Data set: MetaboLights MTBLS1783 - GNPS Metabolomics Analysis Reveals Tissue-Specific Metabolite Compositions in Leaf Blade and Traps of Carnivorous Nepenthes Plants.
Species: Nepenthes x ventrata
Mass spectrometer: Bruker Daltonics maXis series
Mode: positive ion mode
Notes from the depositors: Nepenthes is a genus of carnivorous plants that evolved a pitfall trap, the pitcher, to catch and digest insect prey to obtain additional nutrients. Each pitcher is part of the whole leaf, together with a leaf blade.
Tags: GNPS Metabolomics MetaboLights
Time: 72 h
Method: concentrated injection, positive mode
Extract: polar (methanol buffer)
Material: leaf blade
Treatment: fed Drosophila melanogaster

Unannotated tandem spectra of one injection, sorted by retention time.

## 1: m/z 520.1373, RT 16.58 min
61.0345:41
154.0774:43
197.9578:39
231.0636:29
279.8528:34
300.0760:36
317.1429:60
327.8962:46
329.0765:90
330.0725:48
357.0676:146
358.0827:999
359.0834:123
360.0913:80

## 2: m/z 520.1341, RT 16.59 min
97.0236:51
110.1016:51
134.0567:38
153.0194:47
328.0732:96
329.0803:57
331.0876:42
333.3285:40
356.0619:34
357.0788:149
358.0834:999
359.0421:37
359.0865:225
427.0599:36

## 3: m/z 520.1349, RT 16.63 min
86.0345:21
300.0793:76
301.0824:16
302.0846:23
313.0745:25
329.0780:131
330.0855:42
344.0553:16
357.0695:42
357.6953:16
358.0429:27
358.0838:999
359.0857:198
360.0933:50

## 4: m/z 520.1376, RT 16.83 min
83.1161:46
93.0685:45
153.0178:41
185.0768:58
288.0803:41
300.0858:35
301.0825:53
328.0699:84
329.0789:135
330.0851:90
332.0694:36
358.0834:999
359.0908:249
360.0913:38

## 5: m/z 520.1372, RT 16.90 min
58.0630:50
184.0711:38
300.0747:75
301.0837:42
329.0854:149
330.0885:90
342.9056:35
344.0639:67
357.0763:121
357.8293:55
358.0835:999
359.0835:326
360.0826:58
501.4566:63

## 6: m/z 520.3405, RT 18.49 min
76.1008:117
86.0951:130
104.1086:241
124.9970:92
166.0618:72
184.0738:999
199.0404:100
211.1476:62
283.0557:49
359.0936:57
368.2665:62
458.1303:60
502.3394:55
520.3467:366

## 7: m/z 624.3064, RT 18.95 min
211.0950:210
239.0348:135
282.1792:135
298.2349:159
347.8853:135
455.3383:196
541.9540:154
550.4839:117
603.4282:121
624.3066:999

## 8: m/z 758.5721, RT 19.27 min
72.0490:154
86.0991:118
86.1142:143
97.9210:60
120.0783:71
125.0032:77
184.0737:999
311.2615:47
313.0982:43
356.1534:68
476.7678:73
518.0276:75
603.0375:90

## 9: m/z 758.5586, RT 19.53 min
124.9969:116
184.0725:999
185.0770:108
357.2827:39
477.3306:82
488.9957:32

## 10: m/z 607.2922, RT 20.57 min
202.0316:84
459.2158:154
460.2207:152
461.2321:352
487.2480:102
505.2558:106
517.2451:78
520.2883:74
546.2491:70
547.2668:602
547.3163:90
548.2739:362
549.2704:82
607.2883:999

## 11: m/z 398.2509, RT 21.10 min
57.0700:183
92.0579:43
99.1184:90
105.0337:180
111.1129:42
149.0589:999
150.0622:123
159.8193:45
165.1649:40
171.1385:743
171.1781:45
172.1480:47
272.0552:38
289.8516:39

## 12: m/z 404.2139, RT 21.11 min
51.0062:170
62.0599:151
112.0739:253
154.1499:170
163.0172:156
237.1155:151
260.8927:151
300.1532:97
315.9041:107
347.9561:151
357.0765:146
387.2810:161
404.2133:999

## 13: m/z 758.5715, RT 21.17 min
58.0673:24
86.0949:42
125.0008:80
153.0190:50
166.0647:42
184.0737:999
185.0745:158
401.8022:37
609.1594:26
659.2029:25
758.5691:115

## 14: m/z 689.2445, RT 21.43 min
483.1704:104
527.1617:194
528.1624:149
543.2167:131
544.2214:188
571.2215:154
573.2223:112
602.2346:213
614.2172:161
616.2122:121
629.2269:999
630.2326:267
631.2225:230
689.2451:258

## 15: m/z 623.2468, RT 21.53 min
473.1846:186
500.2090:147
502.2024:127
508.2429:125
517.2225:414
518.2268:176
519.2288:257
529.2251:162
535.2308:189
545.2181:130
546.2258:174
562.2208:147
573.2127:132
623.2524:999

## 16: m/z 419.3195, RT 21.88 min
57.0679:109
71.0867:94
85.1026:82
149.0235:999
150.0242:209
150.0413:80
177.1148:77
190.9694:50
333.8176:89
356.8559:89
380.3508:82

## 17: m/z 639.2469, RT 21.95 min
435.2122:127
465.1915:150
479.2114:343
480.2163:158
508.2392:185
515.2179:121
517.2185:266
518.2352:161
535.2347:192
552.2347:271
561.2167:127
579.2256:166
595.2613:119
639.2448:999

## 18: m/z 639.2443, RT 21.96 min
465.1860:186
480.2129:127
489.2317:112
517.2277:322
518.2214:121
523.2474:134
535.2346:206
537.2156:107
551.2330:132
552.2267:190
579.2224:213
580.2259:138
621.2432:114
639.2471:999

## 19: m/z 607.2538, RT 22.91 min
474.2130:126
475.2154:102
478.2428:119
491.2006:122
519.2416:231
520.2433:94
521.2402:108
547.2363:248
547.2664:152
548.2394:186
579.2685:198
580.2737:181
605.4019:222
607.2584:999

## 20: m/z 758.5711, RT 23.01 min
57.0696:30
86.0973:99
93.0662:32
124.9987:36
171.1236:42
184.0728:999
185.0768:177
186.1025:28
218.1657:35
219.1405:43
261.2263:38
302.2232:34
479.3372:34
758.5721:109

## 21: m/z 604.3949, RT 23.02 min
322.1063:616
323.1102:466
433.1948:242
447.2170:228
447.2441:267
473.2018:625
473.2532:276
475.2191:242
491.2303:281
519.2416:878
547.2367:601
561.2570:267
579.2640:800
604.4019:999

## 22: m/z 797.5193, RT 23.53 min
107.0851:61
111.0815:61
151.1152:69
184.0612:83
199.1444:58
243.0899:59
243.2138:64
335.2567:106
497.3142:88
519.2912:175
519.3316:77
520.2962:138
736.8873:69
797.5175:999

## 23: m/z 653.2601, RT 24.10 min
436.2149:182
465.1886:222
480.2133:164
488.2331:128
517.2196:372
549.2465:554
551.2417:136
566.2496:366
567.2478:158
575.2266:170
576.2258:146
635.2553:376
636.2523:172
653.2570:999

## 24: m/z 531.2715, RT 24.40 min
57.0720:34
81.0350:41
81.0714:33
86.0825:35
104.9985:34
105.0703:59
119.0851:999
119.1057:44
120.0915:137
121.0987:37
133.0649:43
279.1278:30
307.1202:34
531.2710:127

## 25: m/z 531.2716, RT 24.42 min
57.0340:28
60.0493:23
95.0868:37
117.0686:26
119.0852:999
120.0883:113
121.0931:23
133.0645:130
134.0706:45
135.0800:32
168.0938:24
181.1017:23
411.1855:25
531.2709:78

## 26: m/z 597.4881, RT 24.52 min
55.0540:193
81.0687:226
93.0689:150
95.0856:308
97.1015:183
119.0839:120
123.1158:162
135.1172:127
183.1164:153
213.1696:120
259.2327:125
345.2855:136
595.4786:195
597.4825:999

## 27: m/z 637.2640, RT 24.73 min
489.2256:130
490.1989:128
500.1754:155
500.2170:202
513.1874:130
517.2239:279
532.2433:128
549.2673:157
559.2326:999
560.2345:388
561.2472:167
587.2281:308
619.2522:448
637.2681:646

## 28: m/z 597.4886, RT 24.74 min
93.0695:197
95.0873:186
97.0645:176
121.1019:334
137.1326:230
139.1115:189
157.1018:259
173.1328:184
175.1473:225
181.1238:238
221.1515:181
223.1448:220
595.4705:287
597.4866:999

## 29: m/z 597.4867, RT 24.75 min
81.0709:141
83.0873:201
85.0276:135
91.0540:268
93.0692:210
95.0842:279
109.0997:182
121.1011:163
133.1004:174
149.1328:179
165.1628:204
193.1037:135
221.1513:229
597.4899:999

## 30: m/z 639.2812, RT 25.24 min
388.2065:162
475.2110:145
479.2421:434
480.2559:145
491.2442:142
523.2286:245
537.2567:241
547.2217:147
551.2628:250
552.2714:999
553.2708:299
554.2741:157
580.2593:116
639.2772:881
